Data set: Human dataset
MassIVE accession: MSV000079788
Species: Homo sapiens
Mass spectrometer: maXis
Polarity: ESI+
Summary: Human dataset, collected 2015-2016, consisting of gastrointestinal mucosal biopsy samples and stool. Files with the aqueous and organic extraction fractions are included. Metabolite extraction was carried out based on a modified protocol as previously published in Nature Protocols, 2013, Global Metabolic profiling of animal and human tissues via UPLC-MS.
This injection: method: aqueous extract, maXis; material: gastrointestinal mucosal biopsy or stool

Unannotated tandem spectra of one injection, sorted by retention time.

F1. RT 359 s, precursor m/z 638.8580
102.0643/53
124.0763/47
133.0815/100
134.0856/7
138.0271/10
144.0712/23
146.0886/29
147.0324/8
155.0922/12
160.0401/9
166.0841/10
168.1002/10
175.0890/8
177.1060/60
188.0963/8
204.0637/7
221.1301/14
437.2212/7

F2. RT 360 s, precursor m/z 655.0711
102.0563/46
117.0772/5
124.0667/40
133.0712/100
134.0735/7
138.0167/13
144.0599/8
146.0769/31
147.0211/6
155.0814/20
160.0272/10
166.0709/6
168.0873/8
177.0920/55
178.0949/6
182.0378/8
204.0484/6
221.1129/11

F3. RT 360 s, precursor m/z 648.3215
102.0559/35
124.0666/45
133.0709/100
134.0750/7
138.0167/14
144.0601/19
146.0771/24
147.0205/8
155.0813/15
160.0270/8
166.0700/10
168.0875/8
177.0920/50
182.0374/12
188.0807/7
190.0992/8
221.1131/12
481.2044/6

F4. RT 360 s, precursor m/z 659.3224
102.0559/38
124.0666/36
131.0550/6
133.0710/100
134.0743/6
138.0161/21
144.0602/19
146.0769/28
147.0207/9
151.0420/7
155.0812/16
160.0271/14
166.0705/14
168.0870/9
177.0920/57
182.0380/14
204.0487/9
221.1128/13

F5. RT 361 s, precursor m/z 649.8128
102.0562/41
117.0777/10
124.0663/35
133.0707/100
138.0176/11
144.0606/16
146.0771/26
147.0208/11
155.0801/25
160.0274/12
166.0694/13
177.0914/75
182.0367/12
188.0821/12
190.0985/9
199.1013/12
204.0482/9
221.1134/20

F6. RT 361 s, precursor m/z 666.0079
102.0454/58
111.0483/5
117.0656/5
124.0533/40
131.0411/6
133.0570/100
134.0600/6
138.0017/5
146.0614/23
155.0647/17
160.0099/4
168.0697/6
175.0573/4
177.0732/45
221.0891/8

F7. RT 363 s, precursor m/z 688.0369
102.0484/43
117.0685/6
124.0573/38
131.0450/5
133.0610/100
134.0638/6
146.0660/24
155.0696/17
159.0715/4
168.0753/6
175.0633/5
177.0785/47
199.0877/4
221.0966/7

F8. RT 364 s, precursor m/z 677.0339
102.0482/41
111.0515/8
117.0688/9
124.0574/43
131.0453/6
133.0609/100
134.0642/12
138.0064/5
146.0663/26
147.0111/4
155.0693/27
168.0757/10
175.0621/6
177.0786/43
178.0809/7
221.0951/10
265.1172/5

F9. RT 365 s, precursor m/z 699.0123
102.0441/52
111.0471/5
117.0640/7
124.0516/48
131.0390/6
133.0554/100
134.0578/6
146.0596/21
155.0629/14
168.0680/6
175.0556/6
177.0708/43
221.0865/5

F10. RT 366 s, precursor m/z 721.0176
102.0438/47
113.0327/4
117.0632/6
124.0515/39
131.0389/7
133.0549/100
134.0574/6
146.0594/28
155.0624/20
168.0672/7
175.0548/6
177.0705/55
199.0776/6
221.0857/9

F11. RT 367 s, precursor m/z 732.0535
102.0483/50
113.0380/5
117.0686/6
124.0569/42
131.0448/6
133.0608/100
134.0638/5
146.0656/25
155.0689/18
168.0739/7
175.0620/5
177.0782/49
199.0864/4
221.0954/8

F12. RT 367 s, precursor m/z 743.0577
102.0484/48
117.0685/6
124.0569/41
131.0448/6
133.0608/100
134.0632/5
146.0658/29
155.0691/24
160.0146/5
168.0741/10
175.0628/7
177.0783/59
178.0809/5
199.0869/7
221.0957/10
